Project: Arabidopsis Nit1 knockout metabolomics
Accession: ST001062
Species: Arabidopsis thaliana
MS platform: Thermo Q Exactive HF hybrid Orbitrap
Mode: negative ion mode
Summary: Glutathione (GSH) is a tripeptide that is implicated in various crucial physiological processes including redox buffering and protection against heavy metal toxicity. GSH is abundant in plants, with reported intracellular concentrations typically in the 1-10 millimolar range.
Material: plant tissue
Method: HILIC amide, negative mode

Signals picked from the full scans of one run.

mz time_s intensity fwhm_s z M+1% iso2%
82.9529 81 1.6e6 1 - - -
181.9911 81 1.4e6 2 - - -
173.0813 81 1.4e6 2 - - -
126.9040 81 1.3e6 4 - - -
295.1225 81 1.0e6 1 - - -
115.0753 81 9.2e5 1 - - -
159.0655 81 8.2e5 2 - - -
190.0539 81 8.2e5 2 - - -
139.0060 81 6.9e5 2 - - -
182.0453 81 5.3e5 6 1 9 -
112.9981 81 3.8e5 1 - - -
96.9589 81 3.4e5 2 - - -
341.1796 81 2.9e5 2 - - -
241.1083 81 2.8e5 2 - - -
117.0182 82 2.5e6 2 - - -
115.0026 82 2.0e6 3 1 5 -
99.0076 82 1.8e6 2 - - -
237.9939 82 1.8e6 1 - - -
187.0243 82 1.4e6 2 - - -
129.0183 82 1.3e6 2 - - -
72.9918 82 1.2e6 2 - - -
281.1068 82 1.0e6 2 - - -
116.9274 82 9.7e5 4 - - -
185.0273 82 8.7e5 1 - - -
253.0468 82 5.3e5 1 - - -
217.0616 82 5.2e5 1 - - -
99.9246 82 5.1e5 3 - - -
128.0091 82 4.6e5 2 - - -
153.0661 82 4.1e5 1 - - -
124.9904 82 4.0e5 1 - - -
154.9978 82 3.9e5 2 - - -
261.9806 82 3.2e5 1 - - -
84.0079 82 3.1e5 3 - - -
361.0952 82 3.0e5 1 - - -
389.1248 82 2.6e6 2 1 19 -
350.0886 82 2.4e6 2 - - -
95.0239 82 2.1e6 1 - - -
263.0896 82 2.0e6 2 - - -
288.9996 82 1.9e6 2 - - -
429.1044 82 1.7e6 1 - - -
297.1381 82 1.7e6 2 1 11 4
244.0617 82 1.6e6 2 1 15 -
339.9968 82 1.5e6 2 - - -
419.1355 82 1.4e6 2 1 22 -
367.0787 82 1.2e6 2 - - -
304.0831 82 1.1e6 2 - - -
145.0133 82 9.3e5 3 1 6 -
210.0084 82 8.0e5 2 - - -
172.0973 82 8.0e5 2 - - -
281.1398 82 7.8e5 1 - - -
383.0990 82 7.6e5 1 - - -
111.0077 82 6.8e5 2 - - -
142.9977 82 6.7e5 2 - - -
446.0947 82 6.6e5 1 - - -
71.0126 82 3.5e5 3 - - -
116.0495 82 3.2e5 1 - - -
246.0257 82 3.1e5 2 - - -
373.0209 82 3.0e5 1 - - -
342.0567 82 2.9e5 1 - - -
85.0283 82 2.7e5 2 - - -
274.9841 83 2.2e6 1 - - -
325.9812 83 1.6e6 2 - - -
251.0410 83 9.0e5 2 - - -
257.0669 83 6.5e5 3 - - -
207.0507 83 6.5e5 2 - - -
144.0293 83 6.4e5 4 - - -
403.0465 83 6.0e5 2 - - -
371.0600 83 5.1e5 6 - - -
319.0286 83 3.2e5 1 - - -
241.0120 83 3.1e5 2 - - -
161.0448 83 3.0e5 5 - - -
276.9797 83 2.8e5 1 - - -
143.0340 83 2.7e5 6 - - -
308.0627 83 1.0e6 3 - - -
128.9819 83 9.2e5 3 1 5 -
245.0304 83 8.6e5 2 1 12 -
359.0602 83 6.5e5 2 - - -
281.0436 83 5.2e5 2 - - -
204.0511 83 3.7e5 3 - - -
268.0315 83 3.4e5 2 - - -
308.0264 83 3.1e5 3 - - -
743.4884 84 1.8e6 4 1 41 -
745.5039 84 8.5e5 4 1 44 -
747.5195 84 3.2e5 3 - - -
187.9413 84 2.9e5 35 - - -
741.4734 84 2.8e6 3 1 45 -
65.6862 84 4.4e5 3 - - -
654.1693 84 3.4e5 4 1 32 10
749.5354 84 2.8e5 4 1 49 12
418.0997 84 7.7e5 3 1 17 -
295.0826 84 5.0e5 3 1 15 -
355.1039 84 2.7e5 4 1 17 -
111.0076 85 6.2e5 2 1 5 7
320.0626 85 5.9e5 4 - - -
401.1093 85 5.3e5 3 1 21 -
719.4889 85 4.5e5 4 1 43 26
352.0535 85 4.5e5 3 1 15 9
415.0493 85 4.0e5 3 1 15 11
73.0282 85 3.8e5 2 - - -
391.0807 85 3.7e5 3 1 18 29
68.9945 85 1.1e6 4 - - -
293.0438 85 4.1e5 3 - - -
203.0194 85 4.0e5 2 - - -
231.0146 86 7.0e5 2 1 9 -
126.9040 86 4.9e5 9 - - -
142.9977 86 3.7e6 3 1 5 1
173.0085 86 3.2e6 3 1 6 2
98.0236 86 1.2e6 3 1 4 -
277.1230 86 1.0e6 3 1 11 6
165.0219 86 7.1e5 4 1 5 4
251.9918 86 5.3e5 3 1 9 32
313.0999 86 5.0e5 3 1 14 34
340.1187 86 4.4e5 3 1 10 -
216.0148 86 4.0e5 3 1 9 -
279.0108 86 3.9e5 3 1 12 -
144.9225 87 1.7e6 5 - - -
115.9196 87 1.4e6 4 - - -
99.9248 87 3.1e5 3 1 15 -
239.0310 87 2.8e6 3 1 10 1
302.0270 87 7.9e5 3 1 10 -
153.0661 87 6.1e5 4 1 8 -
112.9851 88 2.9e6 2 - - -
116.9274 88 1.5e6 17 - - -
134.8937 88 6.5e5 10 - - -
157.0498 88 4.8e5 8 1 9 -
99.9246 88 4.5e5 12 1 11 -
115.9196 89 1.7e6 8 - - -
113.0233 89 1.3e6 3 1 5 -
118.9231 89 3.9e5 14 - - -
144.9225 89 2.0e6 7 - - -
101.9326 89 7.4e5 10 1 7 -
98.9380 89 3.5e5 12 - - -
61.9871 90 2.8e6 3 - - -
112.9847 90 2.3e6 2 - - -
111.0440 90 3.9e6 3 1 0 -
117.0546 90 2.4e6 3 1 5 -
112.0474 90 2.8e5 3 - - -
153.8677 91 3.6e5 13 - - -
214.0130 91 3.2e5 3 - - -
223.0222 91 2.8e5 4 - - -
138.0551 91 2.7e5 5 1 10 -
255.8224 91 6.7e5 12 - - -
144.0446 92 1.1e6 3 - - -
208.9856 92 6.1e5 29 - - -
173.0197 92 5.7e5 4 1 5 -
173.0812 92 4.8e5 6 1 9 -
210.0084 92 4.3e5 4 1 7 13
61.9871 93 2.6e6 5 - - -
137.0234 93 2.2e6 4 1 7 -
99.0440 93 4.7e5 3 1 5 -
143.0340 93 3.5e5 3 1 8 -
128.0343 94 2.2e6 13 - - -
145.0497 94 1.1e6 2 1 7 -
257.8194 94 5.9e5 12 - - -
161.0447 94 3.9e5 3 1 7 -
71.0126 94 3.4e5 3 - - -
72.9918 95 2.8e5 2 - - -
144.9225 96 1.6e6 4 - - -
164.0202 96 1.3e6 3 - - -
101.9326 96 6.1e5 7 - - -
71.0126 96 3.4e5 2 - - -
127.0026 96 3.0e5 3 - - -
197.8075 96 1.3e6 29 - - -
195.8104 96 9.9e5 29 - - -
199.8046 96 6.1e5 29 - - -
160.8412 96 4.0e5 28 - - -
151.0392 96 3.2e5 5 - - -
112.9845 97 9.8e5 4 - - -
72.9918 97 6.0e5 3 - - -
100.0029 97 4.2e5 3 - - -
184.0610 98 3.2e6 3 1 9 -
205.0350 98 1.3e6 22 - - -
226.0035 98 1.0e6 4 1 5 12
83.0239 98 9.0e5 9 1 4 -
235.9968 98 6.1e5 11 1 8 33
315.0297 98 3.2e5 3 1 26 -
89.0232 98 3.1e5 17 - - -
61.9871 99 2.9e6 7 - - -
134.8643 99 2.8e6 1 - - -
123.9010 99 2.9e5 2 - - -
129.0183 99 1.3e6 5 - - -
186.1130 99 5.6e5 19 1 9 -
98.9057 99 4.6e5 2 - - -
169.8334 100 1.9e6 3 - - -
175.0241 100 1.6e6 6 1 6 -
136.8620 100 1.5e6 3 - - -
167.8360 100 1.5e6 3 - - -
171.8309 100 8.6e5 3 - - -
82.9529 100 5.4e5 3 - - -
232.7639 100 4.9e5 2 - - -
180.9230 100 4.8e5 2 - - -
108.9345 100 3.4e5 2 - - -
234.7615 100 3.0e5 2 - - -
230.7663 100 3.0e5 2 - - -
182.9207 100 2.7e5 2 - - -
127.0027 100 3.2e5 10 - - -
159.0655 100 1.8e6 2 1 8 -
73.0282 100 5.0e5 3 - - -
155.0341 100 4.5e5 6 1 9 -
171.0114 100 3.6e5 9 1 9 -
185.9620 100 2.8e5 2 - - -
115.0026 101 2.2e6 14 1 5 -
196.0247 101 1.3e6 2 1 9 -
297.1380 101 1.0e6 15 - - -
267.0281 101 6.6e5 6 1 12 32
61.9871 101 3.1e6 3 - - -
137.0347 101 2.8e6 5 1 8 -
152.0344 101 2.8e5 10 - - -
93.0446 102 3.3e5 6 - - -
320.0779 102 4.5e5 4 1 17 -
144.9225 103 1.6e6 4 - - -
211.9876 103 5.6e5 5 - - -
207.0507 103 5.0e5 4 1 7 -
101.9326 104 6.0e5 4 - - -
162.8383 104 3.4e5 28 - - -
288.0551 104 2.8e5 4 1 15 -
103.0389 106 2.5e6 3 1 4 -
61.9871 106 3.1e6 3 - - -
128.0343 106 2.1e6 15 - - -
144.9225 106 1.7e6 10 - - -
323.1352 106 4.8e5 4 1 16 -
389.1248 106 4.5e5 8 1 22 -
145.0133 106 3.0e5 24 - - -
115.9196 108 1.4e6 16 - - -
223.0359 108 2.4e6 5 1 9 -
219.0144 108 1.4e6 32 - - -
171.0656 108 4.2e5 3 1 9 -
127.0026 108 3.4e5 3 - - -
551.1780 110 1.2e6 13 1 27 -
173.0085 110 9.5e5 21 - - -
101.9326 110 6.8e5 12 - - -
161.0447 110 5.8e5 9 - - -
237.0616 110 5.4e5 8 1 10 19
191.0556 110 3.4e5 9 1 9 -
142.9977 110 8.0e5 11 1 7 -
159.0291 110 3.8e5 9 - - -
227.0327 110 3.4e5 8 1 9 36
241.0121 112 3.2e5 15 - - -
99.0076 112 6.5e5 20 1 4 -
89.0232 112 2.8e5 6 - - -
111.0077 113 4.1e5 7 - - -
121.0284 113 2.9e5 12 1 10 -
61.9871 113 3.5e6 7 - - -
110.9746 113 1.4e6 3 - - -
127.0026 113 3.3e5 4 - - -
166.0502 113 3.1e5 11 - - -
183.0060 114 1.2e6 3 1 6 33
165.0185 114 9.7e5 8 1 9 -
299.0906 114 2.9e5 3 1 13 31
129.0183 114 2.8e6 5 1 6 -
147.0290 114 1.5e6 4 1 6 -
309.1195 114 1.1e6 4 1 15 2
789.2635 114 8.4e5 6 1 46 15
415.1980 114 5.6e5 4 1 18 -
187.8605 115 4.7e5 3 - - -
189.8575 115 2.9e5 3 - - -
193.0349 115 1.7e6 7 1 7 2
194.8552 115 3.4e5 3 - - -
196.8527 115 3.4e5 3 - - -
214.8797 116 1.1e6 5 - - -
236.0048 116 1.1e6 19 1 7 -
326.1096 116 5.9e5 4 1 15 -
136.8907 116 4.6e5 5 - - -
216.8766 116 3.5e5 4 - - -
222.8297 116 3.1e5 3 - - -
432.1878 116 3.1e5 3 1 19 -
134.8936 117 1.5e6 5 - - -
221.8744 117 1.3e6 5 - - -
301.1197 117 1.1e6 4 1 15 -
223.8722 118 7.8e5 7 - - -
852.2593 118 2.6e6 7 1 38 12
364.1155 118 2.0e6 4 1 17 -
248.9219 118 6.7e5 9 - - -
294.0471 118 6.3e5 4 - - -
460.0741 118 4.9e5 7 - - -
444.0790 118 3.8e5 4 - - -
210.0252 119 8.9e5 9 - - -
101.9326 119 4.6e5 8 - - -
100.9324 121 3.4e6 4 - - -
464.1495 121 1.6e6 5 1 27 -
145.0497 122 6.6e5 3 - - -
360.0941 122 6.2e5 3 - - -
63.9912 123 3.4e6 4 - - -
120.0339 123 4.3e5 6 - - -
433.1913 123 8.5e5 5 - - -
120.0366 123 3.1e5 7 - - -
432.1879 125 3.4e6 5 - - -
151.0061 125 8.1e5 3 - - -
392.9059 125 3.1e5 2 - - -
62.5844 126 4.6e5 3 - - -
61.3976 126 4.3e5 4 - - -
62.3977 126 3.3e5 3 - - -
239.0924 128 9.2e5 2 - - -
430.1723 128 8.6e5 3 1 28 -
446.1311 128 7.3e5 3 - - -
446.1674 128 5.6e5 3 - - -
398.1095 128 4.6e5 2 - - -
191.0192 128 4.0e5 29 - - -
564.0895 128 3.5e5 2 - - -
336.8793 128 3.5e5 4 - - -
460.0738 128 3.2e5 4 - - -
817.5122 128 3.1e5 4 - - -
207.9062 129 2.7e5 5 - - -
431.1927 130 2.8e6 5 - - -
112.0455 130 1.1e6 5 - - -
299.8927 130 7.3e5 3 - - -
210.0252 130 5.5e5 5 - - -
329.0881 130 5.2e5 3 - - -
100.9324 131 2.1e6 23 - - -
147.0289 131 1.3e6 8 - - -
61.3951 131 9.0e5 6 - - -
62.5876 131 8.5e5 5 - - -
112.0479 131 6.0e5 5 - - -
587.2467 131 5.7e5 5 - - -
815.5001 131 4.4e5 6 - - -
250.8919 132 3.1e6 16 - - -
159.8860 132 2.9e6 13 - - -
161.8838 132 1.6e6 14 - - -
89.0232 132 4.8e5 3 - - -
163.8813 132 4.7e5 3 - - -
61.5791 132 3.5e5 5 - - -
174.0401 133 2.7e6 13 - - -
188.9034 133 2.0e6 15 - - -
237.0364 133 1.7e6 13 - - -
359.0784 133 1.1e6 5 - - -
99.0076 133 3.1e5 11 - - -
420.1518 135 3.2e6 4 1 22 -
265.9123 135 1.5e6 14 - - -
87.0075 135 1.5e6 12 - - -
410.1672 135 9.3e5 5 - - -
84.0079 135 7.3e5 6 - - -
444.0787 135 5.5e5 4 - - -
175.0242 135 4.7e5 1 - - -
446.1673 135 8.8e5 3 - - -
381.0833 135 5.2e5 4 - - -
61.5802 136 5.9e5 4 - - -
62.3973 136 6.8e5 7 - - -
61.3975 138 8.1e5 3 - - -
200.0196 138 7.0e5 19 - - -
159.9183 139 7.4e5 11 - - -
396.1052 140 3.5e6 4 1 17 -
448.1103 140 2.3e6 8 1 21 -
61.5811 140 5.7e5 5 - - -
295.0420 140 4.1e5 9 - - -
163.9112 140 3.7e5 3 - - -
61.3985 140 9.3e5 4 - - -
304.0791 141 2.1e6 5 - - -
424.1366 141 6.9e5 2 - - -
293.1669 142 9.5e5 2 - - -
406.0998 143 4.8e5 2 - - -
162.9130 143 1.5e6 32 - - -
62.5838 143 1.1e6 8 - - -
61.3996 143 1.1e6 2 - - -
182.0453 144 1.0e6 7 - - -
282.9025 144 7.2e5 8 - - -
61.7254 144 6.1e5 11 - - -
62.2499 145 6.1e5 8 - - -
286.8969 145 9.3e5 6 - - -
182.0452 149 8.7e5 6 - - -
359.0781 149 2.8e5 4 - - -
425.0694 150 2.4e6 6 1 8 -
263.0160 150 2.1e6 49 - - -
61.3989 150 1.4e6 3 - - -
62.5832 150 1.3e6 2 - - -
506.1519 150 5.6e5 1 - - -
175.0241 150 4.9e5 5 - - -
116.9274 150 1.5e6 16 - - -
361.0892 151 4.6e5 4 - - -
62.2507 151 3.6e5 3 - - -
62.3977 151 7.6e5 4 - - -
61.5793 151 5.4e5 6 - - -
346.0783 152 1.5e6 5 - - -
353.1612 153 5.4e5 5 - - -
415.1000 153 9.7e5 3 - - -
304.0790 153 8.7e5 4 - - -
336.0576 153 5.8e5 4 - - -
242.8995 154 4.1e5 13 - - -
269.9068 155 1.6e6 7 - - -
62.5877 155 1.7e6 4 - - -
61.3949 155 1.7e6 4 - - -
420.1519 156 1.0e6 5 - - -
247.8924 156 5.4e5 6 - - -
195.0519 157 2.7e6 7 - - -
236.0048 157 3.0e5 8 - - -
432.1880 158 1.5e6 5 - - -
852.2584 158 6.4e5 2 - - -
61.5798 159 7.9e5 3 - - -
131.0339 160 2.8e5 4 - - -
134.8937 161 4.4e5 8 - - -
173.9256 161 2.7e5 6 - - -
362.0735 161 1.3e6 10 - - -
446.1673 161 1.2e6 6 - - -
200.0196 161 7.7e5 8 - - -
282.9026 161 7.2e5 4 - - -
110.9746 161 6.3e5 5 - - -
197.9059 161 2.8e5 9 - - -
61.3971 162 1.6e6 4 - - -
303.8871 162 1.3e6 11 - - -
62.3973 162 1.1e6 5 - - -
61.5808 162 1.1e6 4 - - -
